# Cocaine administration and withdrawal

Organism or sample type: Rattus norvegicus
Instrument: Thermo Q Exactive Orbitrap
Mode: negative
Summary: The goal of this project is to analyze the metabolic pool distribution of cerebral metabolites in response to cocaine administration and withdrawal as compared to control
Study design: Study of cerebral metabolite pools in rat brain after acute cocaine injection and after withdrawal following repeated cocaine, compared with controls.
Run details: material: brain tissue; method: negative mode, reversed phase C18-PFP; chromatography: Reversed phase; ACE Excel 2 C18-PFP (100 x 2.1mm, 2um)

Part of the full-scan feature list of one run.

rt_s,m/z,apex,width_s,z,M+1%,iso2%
38,165.0,2.4e5,2,-,-,-
38,135.0,1.7e5,2,-,-,-
39,124.0,4.8e5,4,1,7,5
39,245.0,2.3e5,2,1,15,-
39,104.0,2.3e5,2,-,-,-
39,236.1,1.1e5,2,1,13,-
39,266.9,6.7e4,5,-,-,-
39,89.0,2.1e6,2,1,4,-
39,214.1,8.0e5,2,1,10,3
39,88.0,3.9e5,2,-,-,-
39,145.0,1.7e5,4,-,-,-
40,400.9,1.2e5,2,1,24,-
40,311.1,6.3e4,3,-,-,-
40,118.0,6.4e5,2,-,-,-
40,298.1,3.7e5,2,1,14,8
40,305.1,2.9e5,2,1,22,12
40,393.8,1.2e5,2,1,30,-
40,318.1,1.2e5,2,1,21,-
40,304.1,1.1e5,2,-,-,-
40,276.1,9.1e4,2,1,21,-
40,269.1,8.6e4,2,-,-,-
40,275.1,8.1e4,2,-,-,-
41,332.2,2.0e5,3,-,-,-
41,268.0,1.3e5,2,-,-,-
41,117.1,9.4e4,3,-,-,-
41,286.0,9.3e4,2,-,-,-
41,263.0,6.9e4,2,-,-,-
41,232.1,6.7e4,2,-,-,-
41,179.0,2.1e6,2,1,7,11
41,186.1,8.9e5,2,1,8,-
41,366.1,5.1e5,2,1,20,11
41,185.1,3.7e5,2,-,-,-
41,358.9,3.6e5,2,1,19,-
41,325.1,2.5e5,2,1,24,13
41,161.0,2.2e5,4,1,11,-
41,119.0,2.1e5,2,1,6,-
41,373.1,1.8e5,2,1,24,-
41,365.3,1.7e5,2,-,-,-
41,101.0,1.3e5,3,-,-,-
41,113.0,1.2e5,2,-,-,-
41,404.0,1.1e5,2,1,36,-
41,184.1,9.7e4,2,-,-,-
41,278.8,9.2e4,2,-,-,-
41,225.0,8.8e4,2,-,-,-
41,396.9,8.1e4,2,-,-,-
41,436.0,6.4e4,2,1,34,-
42,365.1,1.1e5,3,-,-,-
42,143.1,7.8e4,2,-,-,-
42,344.0,2.2e5,2,-,-,-
42,164.0,1.8e5,2,-,-,-
42,308.1,1.6e5,1,1,14,-
42,87.0,1.4e5,2,-,-,-
42,351.1,1.4e5,2,-,-,-
42,315.1,8.3e4,2,-,-,-
42,155.0,5.5e5,2,1,8,5
42,128.0,3.5e5,2,-,-,-
42,376.2,1.0e5,2,-,-,-
42,347.1,8.3e4,2,-,-,-
42,353.1,6.9e4,2,-,-,-
43,173.1,3.5e5,3,1,9,-
43,357.1,1.1e5,2,-,-,-
43,167.0,4.8e6,2,1,7,1
43,335.0,2.0e6,2,1,14,2
43,670.6,8.9e4,1,-,-,-
43,540.7,6.3e4,3,1,16,-
43,502.7,6.5e4,2,-,-,-
44,91.0,2.6e6,2,1,3,-
44,134.9,5.9e5,2,1,5,4
44,183.1,8.9e4,2,-,-,-
44,321.9,6.7e4,2,-,-,-
44,509.0,3.1e5,2,1,22,5
44,612.0,1.2e5,2,1,29,-
44,953.8,6.6e4,3,-,-,-
45,154.0,6.2e5,3,-,-,-
45,341.0,6.0e5,3,1,14,-
45,496.1,2.3e5,3,1,21,5
45,682.9,2.0e5,2,1,27,-
45,515.1,7.7e4,4,-,-,-
45,221.1,6.3e4,3,-,-,-
45,114.0,5.7e5,2,1,8,-
45,323.1,7.7e4,3,1,15,-
45,207.8,7.2e4,3,-,-,-
46,375.0,9.3e4,3,-,-,-
46,347.1,9.1e4,2,1,17,4
48,253.1,1.4e6,2,1,10,3
48,408.0,6.5e4,2,1,18,5
49,507.0,1.5e5,2,1,18,7
49,427.1,1.3e5,2,1,22,4
49,173.1,1.6e5,2,-,-,-
50,677.1,9.5e4,2,1,31,8
50,503.1,8.7e5,4,1,20,6
52,116.0,6.5e5,2,1,6,-
52,389.1,1.7e5,2,1,19,4
54,179.0,1.6e5,2,1,10,-
54,222.0,6.8e4,2,1,12,6
55,304.1,1.2e5,4,1,13,7
56,665.1,4.3e5,2,1,29,8
57,382.1,6.6e5,2,1,16,3
57,151.0,4.7e5,2,1,7,1
57,533.8,1.6e5,2,1,21,4
